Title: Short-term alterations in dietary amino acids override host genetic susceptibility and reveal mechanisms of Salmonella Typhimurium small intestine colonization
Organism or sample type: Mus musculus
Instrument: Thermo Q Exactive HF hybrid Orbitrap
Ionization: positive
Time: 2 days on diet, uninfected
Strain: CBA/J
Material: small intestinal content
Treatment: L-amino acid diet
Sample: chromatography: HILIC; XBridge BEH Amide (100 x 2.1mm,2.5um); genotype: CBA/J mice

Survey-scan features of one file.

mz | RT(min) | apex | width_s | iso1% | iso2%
189.160 | 8.86 | 4.7e7 | 4 | 10 | -
274.187 | 8.86 | 1.3e7 | 5 | - | -
190.163 | 8.87 | 4.4e6 | 4 | 5 | -
388.255 | 8.88 | 5.3e6 | 5 | 21 | -
220.082 | 8.89 | 8.2e6 | 15 | - | -
184.073 | 8.89 | 7.6e6 | 4 | - | -
374.240 | 8.90 | 5.4e6 | 6 | 19 | -
317.218 | 8.93 | 6.1e6 | 5 | 14 | -
184.073 | 8.94 | 9.5e6 | 3 | - | -
220.082 | 8.94 | 9.4e6 | 3 | - | -
310.176 | 8.94 | 4.4e6 | 10 | 17 | -
531.314 | 8.98 | 6.6e6 | 5 | 24 | 4
303.203 | 8.98 | 6.0e6 | 5 | 14 | -
663.311 | 8.98 | 4.5e6 | 6 | 73 | -
161.129 | 8.99 | 5.5e6 | 3 | 8 | -
184.073 | 8.99 | 1.0e7 | 3 | - | -
476.272 | 8.99 | 5.0e6 | 7 | 23 | -
246.181 | 9.02 | 1.0e7 | 5 | 12 | -
488.728 | 9.03 | 1.5e7 | 6 | 48 | -
184.073 | 9.04 | 1.0e7 | 3 | - | -
220.082 | 9.06 | 1.2e7 | 10 | 9 | 1
184.073 | 9.06 | 1.0e7 | 5 | - | -
272.172 | 9.06 | 5.1e6 | 5 | 12 | -
238.092 | 9.07 | 4.5e6 | 28 | - | -
375.224 | 9.08 | 4.8e6 | 4 | 19 | -
292.103 | 9.08 | 7.0e6 | 18 | - | -
268.103 | 9.09 | 2.5e7 | 21 | 11 | -
250.092 | 9.09 | 1.2e7 | 20 | 11 | -
310.113 | 9.09 | 4.7e7 | 18 | 13 | -
440.225 | 9.09 | 4.8e6 | 4 | 19 | 3
720.554 | 9.10 | 7.4e6 | 4 | 4 | -
720.353 | 9.10 | 7.4e6 | 4 | - | -
900.941 | 9.10 | 4.5e6 | 5 | - | -
899.939 | 9.10 | 4.5e6 | 4 | - | -
900.440 | 9.11 | 9.4e6 | 4 | 8 | -
900.190 | 9.11 | 9.0e6 | 4 | 82 | -
720.754 | 9.11 | 5.3e6 | 4 | - | -
227.114 | 9.12 | 2.2e7 | 3 | 9 | 1
347.229 | 9.12 | 1.0e7 | 3 | 16 | 1
175.119 | 9.13 | 9.9e7 | 1 | - | -
110.071 | 9.13 | 1.5e7 | 2 | 7 | -
418.266 | 9.13 | 1.0e7 | 4 | 21 | 2
157.080 | 9.13 | 8.0e6 | 4 | 3 | -
156.077 | 9.14 | 1.2e8 | 4 | 6 | -
110.071 | 9.15 | 1.6e7 | 2 | 6 | -
175.119 | 9.18 | 5.6e8 | 2 | - | -
176.116 | 9.19 | 8.7e6 | 4 | 7 | -
130.098 | 9.19 | 6.0e6 | 3 | 8 | -
175.119 | 9.20 | 6.1e8 | 4 | 0 | -
176.122 | 9.20 | 4.2e7 | 6 | 3 | -
523.342 | 9.20 | 7.4e6 | 4 | 19 | -
349.230 | 9.20 | 3.9e7 | 5 | 13 | 1
130.098 | 9.22 | 5.8e6 | 2 | - | -
130.098 | 9.24 | 4.8e6 | 3 | - | -
156.077 | 9.27 | 2.6e7 | 1 | - | -
272.202 | 9.29 | 2.1e7 | 5 | 28 | -
176.122 | 9.30 | 6.1e6 | 2 | - | -
156.077 | 9.30 | 2.9e7 | 5 | - | -
276.119 | 9.30 | 6.3e6 | 5 | 11 | -
360.224 | 9.33 | 7.2e6 | 4 | 16 | -
235.092 | 9.34 | 4.9e6 | 4 | 9 | -
147.113 | 9.34 | 1.0e7 | 1 | - | -
130.086 | 9.34 | 4.8e6 | 1 | - | -
329.193 | 9.34 | 4.4e6 | 6 | - | -
279.210 | 9.35 | 5.8e6 | 6 | 25 | -
84.081 | 9.36 | 7.0e6 | 1 | - | -
148.116 | 9.36 | 6.2e6 | 1 | - | -
130.086 | 9.37 | 9.0e7 | 1 | - | -
84.081 | 9.38 | 3.0e7 | 2 | - | -
147.113 | 9.39 | 3.1e8 | 2 | - | -
130.086 | 9.39 | 1.6e8 | 2 | 6 | -
84.081 | 9.39 | 4.4e7 | 2 | 6 | -
435.240 | 9.39 | 8.0e6 | 5 | 42 | -
147.113 | 9.41 | 3.7e8 | 3 | 7 | -
131.090 | 9.41 | 1.1e7 | 1 | 3 | -
129.102 | 9.41 | 8.4e6 | 4 | 7 | -
130.086 | 9.41 | 1.7e8 | 2 | 6 | -
257.124 | 9.41 | 1.1e7 | 5 | 11 | -
84.081 | 9.42 | 4.5e7 | 2 | 6 | -
84.081 | 9.43 | 4.1e7 | 2 | 7 | -
637.542 | 9.43 | 5.7e6 | 7 | - | -
84.081 | 9.44 | 3.8e7 | 3 | - | -
849.721 | 9.44 | 1.1e7 | 5 | 127 | -
638.044 | 9.44 | 5.7e6 | 6 | - | -
148.116 | 9.44 | 2.1e7 | 2 | - | -
637.793 | 9.45 | 8.3e6 | 6 | - | -
422.757 | 9.47 | 6.8e6 | 6 | 43 | -
246.156 | 9.49 | 8.0e6 | 3 | - | -
116.071 | 9.49 | 5.9e6 | 2 | - | -
301.187 | 9.50 | 8.3e6 | 5 | 13 | -
133.097 | 9.50 | 7.8e6 | 3 | 5 | -
246.156 | 9.51 | 1.0e7 | 1 | - | -
213.098 | 9.51 | 5.4e6 | 4 | 10 | -
246.156 | 9.53 | 1.8e7 | 1 | - | -
227.114 | 9.53 | 4.7e6 | 2 | - | -
227.114 | 9.55 | 5.0e6 | 3 | 10 | -
246.156 | 9.55 | 2.4e7 | 3 | 10 | 1
218.150 | 9.56 | 1.2e7 | 2 | - | -
218.150 | 9.58 | 1.5e7 | 1 | - | -
218.150 | 9.59 | 1.5e7 | 3 | 9 | 1
406.146 | 9.60 | 4.8e6 | 5 | 16 | 3
175.119 | 9.60 | 4.7e6 | 9 | - | -
695.359 | 9.61 | 4.3e6 | 5 | 71 | -
296.098 | 9.63 | 7.5e6 | 11 | - | -
462.287 | 9.63 | 5.7e6 | 5 | 45 | -
289.187 | 9.65 | 5.7e6 | 5 | 13 | -
586.289 | 9.67 | 5.3e6 | 5 | 63 | -
333.213 | 9.68 | 1.1e7 | 4 | 15 | 1
218.150 | 9.72 | 2.1e7 | 5 | 10 | 1
276.167 | 9.74 | 1.5e7 | 2 | 12 | 1
346.208 | 9.74 | 4.4e6 | 6 | 14 | -
284.135 | 9.76 | 9.0e6 | 5 | 11 | -
222.656 | 9.77 | 5.7e6 | 5 | 20 | -
232.140 | 9.80 | 3.3e7 | 5 | 9 | 1
213.098 | 9.82 | 7.0e6 | 5 | 9 | -
248.160 | 9.88 | 5.5e6 | 6 | 11 | -
248.160 | 9.90 | 5.5e6 | 3 | 11 | -
318.129 | 9.92 | 2.7e7 | 16 | - | -
304.161 | 9.94 | 5.3e6 | 6 | 11 | -
276.155 | 9.95 | 8.0e6 | 8 | 12 | -
204.134 | 9.96 | 4.4e7 | 5 | 9 | 1
332.193 | 9.96 | 1.0e7 | 5 | 14 | -
663.380 | 9.97 | 4.5e6 | 5 | 79 | -
262.151 | 10.04 | 7.3e6 | 6 | 9 | -
337.171 | 10.08 | 2.1e8 | 18 | 13 | 1
275.171 | 10.08 | 8.4e6 | 7 | - | -
289.162 | 10.08 | 5.7e6 | 5 | 12 | 8
388.292 | 10.11 | 7.5e6 | 5 | 19 | 2
539.330 | 10.19 | 5.1e6 | 5 | 26 | 5
261.156 | 10.21 | 2.5e7 | 2 | 11 | -
234.145 | 10.21 | 1.5e7 | 4 | 10 | 1
310.169 | 10.22 | 1.9e7 | 15 | - | -
309.165 | 10.25 | 1.4e8 | 17 | - | -
241.031 | 10.29 | 1.4e7 | 6 | 7 | 10
151.035 | 10.39 | 1.4e7 | 1 | - | -
110.009 | 10.39 | 8.3e6 | 1 | - | -
151.035 | 10.42 | 2.4e7 | 2 | - | -
110.009 | 10.43 | 1.8e7 | 2 | - | -
153.033 | 10.45 | 4.5e6 | 2 | - | -
110.009 | 10.46 | 2.0e7 | 1 | - | -
151.035 | 10.47 | 3.8e7 | 3 | - | -
153.033 | 10.47 | 5.8e6 | 1 | - | -
110.009 | 10.48 | 2.4e7 | 1 | 13 | 15
265.016 | 10.49 | 7.7e6 | 7 | 24 | 29
223.989 | 10.49 | 4.7e6 | 7 | 5 | -
151.035 | 10.49 | 3.9e7 | 3 | 13 | 16
128.019 | 10.49 | 7.0e6 | 9 | 13 | 2
202.997 | 10.49 | 5.9e6 | 6 | 5 | 12
110.009 | 10.50 | 2.4e7 | 2 | 3 | 15
155.030 | 10.50 | 4.6e6 | 9 | 13 | 15
110.009 | 10.53 | 2.3e7 | 3 | - | -
151.035 | 10.54 | 2.9e7 | 3 | - | -
309.165 | 10.64 | 1.1e8 | 9 | 13 | 1
293.136 | 10.66 | 5.8e6 | 6 | 13 | -
479.290 | 10.68 | 8.5e6 | 5 | 48 | -
472.282 | 10.69 | 2.0e7 | 5 | 48 | -
156.593 | 10.75 | 5.2e6 | 6 | 14 | -
312.178 | 10.75 | 2.3e7 | 6 | 13 | 1
146.165 | 10.78 | 5.1e6 | 3 | - | -
427.095 | 10.81 | 9.3e6 | 6 | 13 | 8
146.165 | 10.84 | 1.9e7 | 2 | - | -
146.165 | 10.86 | 3.3e7 | 1 | 8 | -
284.172 | 10.87 | 2.0e7 | 6 | 13 | 1
146.165 | 10.89 | 4.4e7 | 4 | - | -
129.139 | 10.89 | 4.6e6 | 3 | - | -
146.165 | 10.92 | 4.2e7 | 5 | 8 | -
129.139 | 10.92 | 4.9e6 | 9 | - | -
370.074 | 10.92 | 7.4e6 | 6 | - | -
414.714 | 10.94 | 6.0e6 | 5 | 38 | -
245.161 | 10.97 | 5.1e6 | 5 | 22 | -
146.165 | 10.98 | 3.2e7 | 1 | - | -
166.114 | 11.01 | 5.4e6 | 6 | 17 | -
471.218 | 11.08 | 2.0e7 | 15 | 20 | -
303.214 | 11.11 | 2.4e7 | 9 | 13 | 1
146.165 | 11.12 | 1.5e7 | 5 | - | -
310.192 | 11.13 | 4.9e6 | 5 | 29 | -
275.208 | 11.15 | 3.7e7 | 4 | 13 | 1
125.986 | 11.17 | 4.8e6 | 1 | - | -
84.960 | 11.19 | 4.7e6 | 1 | - | -
146.165 | 11.21 | 1.0e7 | 2 | - | -
84.960 | 11.22 | 9.8e6 | 3 | - | -
125.986 | 11.24 | 2.5e7 | 4 | 3 | 1
167.013 | 11.24 | 1.2e7 | 7 | 5 | 1
84.960 | 11.24 | 9.5e6 | 1 | - | -
146.165 | 11.24 | 8.7e6 | 2 | - | -
84.960 | 11.24 | 1.1e7 | 2 | 1 | 1
125.986 | 11.27 | 2.2e7 | 1 | - | -
146.165 | 11.28 | 6.4e6 | 2 | - | -
125.986 | 11.29 | 1.8e7 | 3 | - | -
125.986 | 11.31 | 1.0e7 | 1 | - | -
146.165 | 11.32 | 4.6e6 | 4 | - | -
125.986 | 11.39 | 5.6e6 | 2 | - | -
419.261 | 11.56 | 6.0e6 | 6 | 18 | -
999.356 | 12.62 | 4.9e6 | 5 | 75 | -
74.096 | 26.22 | 4.3e6 | 3 | - | -
74.096 | 26.27 | 4.3e6 | 2 | - | -
74.096 | 26.31 | 4.3e6 | 3 | - | -
74.096 | 26.37 | 4.5e6 | 2 | - | -
74.096 | 26.39 | 4.4e6 | 2 | - | -
74.096 | 26.47 | 4.4e6 | 1 | - | -
74.096 | 26.48 | 4.4e6 | 2 | - | -
74.096 | 26.60 | 4.4e6 | 2 | - | -
74.096 | 26.63 | 4.3e6 | 4 | - | -
74.096 | 26.66 | 4.4e6 | 1 | - | -
74.096 | 26.67 | 4.3e6 | 1 | - | -
74.096 | 26.75 | 4.3e6 | 1 | - | -
74.096 | 26.78 | 4.4e6 | 3 | - | -
74.096 | 26.87 | 4.4e6 | 6 | - | -
74.096 | 26.89 | 4.4e6 | 1 | - | -
74.096 | 26.91 | 4.4e6 | 2 | - | -
74.096 | 26.94 | 4.4e6 | 1 | - | -
74.096 | 26.94 | 4.5e6 | 3 | - | -
74.096 | 27.00 | 4.4e6 | 2 | - | -
74.096 | 27.01 | 4.3e6 | 1 | - | -
74.096 | 27.03 | 4.5e6 | 2 | - | -
74.096 | 27.08 | 4.5e6 | 2 | - | -
74.096 | 27.14 | 4.5e6 | 4 | - | -
74.096 | 27.16 | 4.3e6 | 1 | - | -
74.096 | 27.17 | 4.5e6 | 2 | - | -
74.096 | 27.19 | 4.7e6 | 1 | - | -
74.096 | 27.19 | 4.4e6 | 1 | - | -
74.096 | 27.20 | 4.6e6 | 1 | - | -
74.096 | 27.25 | 4.6e6 | 3 | - | -
74.096 | 27.30 | 4.6e6 | 1 | - | -
74.096 | 27.32 | 4.5e6 | 4 | - | -
74.096 | 27.37 | 4.6e6 | 2 | - | -
74.096 | 27.39 | 4.5e6 | 2 | - | -
74.096 | 27.41 | 4.4e6 | 1 | - | -
74.096 | 27.42 | 4.4e6 | 1 | - | -
74.096 | 27.43 | 4.6e6 | 3 | - | -
74.096 | 27.44 | 4.4e6 | 1 | - | -
74.096 | 27.50 | 4.5e6 | 1 | - | -
74.096 | 27.53 | 4.6e6 | 3 | 0 | -
74.096 | 27.54 | 4.5e6 | 1 | - | -
74.096 | 27.55 | 4.6e6 | 2 | - | -
74.096 | 27.59 | 4.6e6 | 3 | - | -
74.096 | 27.61 | 4.5e6 | 1 | - | -
74.096 | 27.64 | 4.6e6 | 2 | - | -
74.096 | 27.64 | 4.4e6 | 1 | - | -
74.096 | 27.66 | 4.7e6 | 2 | - | -
74.096 | 27.69 | 4.5e6 | 1 | - | -
74.096 | 27.70 | 4.6e6 | 2 | - | -
74.096 | 27.73 | 4.6e6 | 2 | 0 | -
74.096 | 27.76 | 4.6e6 | 1 | - | -
74.096 | 27.77 | 4.6e6 | 3 | - | -
74.096 | 27.83 | 4.7e6 | 3 | - | -
74.096 | 27.89 | 4.8e6 | 4 | - | -
74.096 | 27.92 | 4.7e6 | 1 | - | -
74.096 | 27.98 | 4.7e6 | 1 | - | -
74.096 | 28.01 | 4.6e6 | 1 | - | -
74.096 | 28.05 | 4.8e6 | 4 | - | -
74.096 | 28.07 | 4.5e6 | 1 | - | -
74.096 | 28.08 | 4.7e6 | 2 | - | -
74.096 | 28.11 | 4.5e6 | 1 | - | -
74.096 | 28.12 | 4.6e6 | 1 | - | -
74.096 | 28.14 | 4.8e6 | 2 | - | -
74.096 | 28.15 | 4.7e6 | 3 | - | -
74.096 | 28.17 | 4.5e6 | 1 | - | -
74.096 | 28.18 | 4.8e6 | 1 | - | -
74.096 | 28.22 | 4.7e6 | 3 | - | -
74.096 | 28.24 | 4.7e6 | 2 | - | -
74.096 | 28.25 | 4.7e6 | 1 | - | -
74.096 | 28.26 | 4.7e6 | 2 | - | -
74.096 | 28.28 | 4.8e6 | 2 | 0 | -
74.096 | 28.31 | 4.8e6 | 2 | - | -
74.096 | 28.33 | 5.0e6 | 2 | - | -
74.096 | 28.41 | 4.9e6 | 6 | - | -
74.096 | 28.42 | 4.8e6 | 1 | - | -
74.096 | 28.48 | 4.8e6 | 4 | - | -
74.096 | 28.50 | 4.7e6 | 1 | - | -
74.096 | 28.52 | 4.9e6 | 3 | - | -
74.096 | 28.56 | 4.9e6 | 2 | - | -
74.096 | 28.59 | 4.9e6 | 2 | - | -
74.096 | 28.63 | 4.7e6 | 1 | - | -
74.096 | 28.64 | 4.9e6 | 3 | - | -
74.096 | 28.66 | 4.6e6 | 1 | - | -
74.096 | 28.66 | 4.8e6 | 2 | - | -
74.096 | 28.68 | 4.9e6 | 2 | - | -
74.096 | 28.69 | 4.8e6 | 1 | - | -
74.096 | 28.70 | 4.7e6 | 1 | - | -
74.096 | 28.72 | 4.9e6 | 2 | - | -
74.096 | 28.75 | 4.8e6 | 1 | - | -
74.096 | 28.76 | 4.9e6 | 1 | - | -
74.096 | 28.77 | 4.8e6 | 2 | - | -
74.096 | 28.78 | 4.8e6 | 3 | - | -
74.096 | 28.86 | 4.8e6 | 2 | - | -
74.096 | 28.88 | 4.7e6 | 2 | - | -
74.096 | 28.91 | 4.5e6 | 1 | - | -
74.096 | 28.92 | 4.7e6 | 3 | - | -
74.096 | 28.94 | 4.6e6 | 1 | - | -
74.096 | 28.96 | 4.6e6 | 2 | - | -
74.096 | 28.98 | 4.7e6 | 2 | - | -
74.096 | 28.99 | 4.6e6 | 1 | - | -
74.096 | 29.06 | 4.7e6 | 5 | - | -
74.096 | 29.12 | 4.7e6 | 3 | - | -
74.096 | 29.13 | 4.5e6 | 2 | - | -
74.096 | 29.18 | 4.6e6 | 2 | - | -
74.096 | 29.21 | 4.5e6 | 2 | - | -
74.096 | 29.22 | 4.6e6 | 1 | - | -
74.096 | 29.24 | 4.5e6 | 1 | - | -
74.096 | 29.25 | 4.4e6 | 1 | - | -
74.096 | 29.29 | 4.5e6 | 2 | - | -
74.096 | 29.30 | 4.4e6 | 2 | - | -
74.096 | 29.32 | 4.4e6 | 2 | - | -
74.096 | 29.36 | 4.5e6 | 1 | - | -
74.096 | 29.39 | 4.3e6 | 1 | - | -
74.096 | 29.44 | 4.4e6 | 1 | - | -
74.096 | 29.50 | 4.5e6 | 2 | - | -
74.096 | 29.51 | 4.5e6 | 4 | - | -
74.096 | 29.58 | 4.3e6 | 1 | - | -
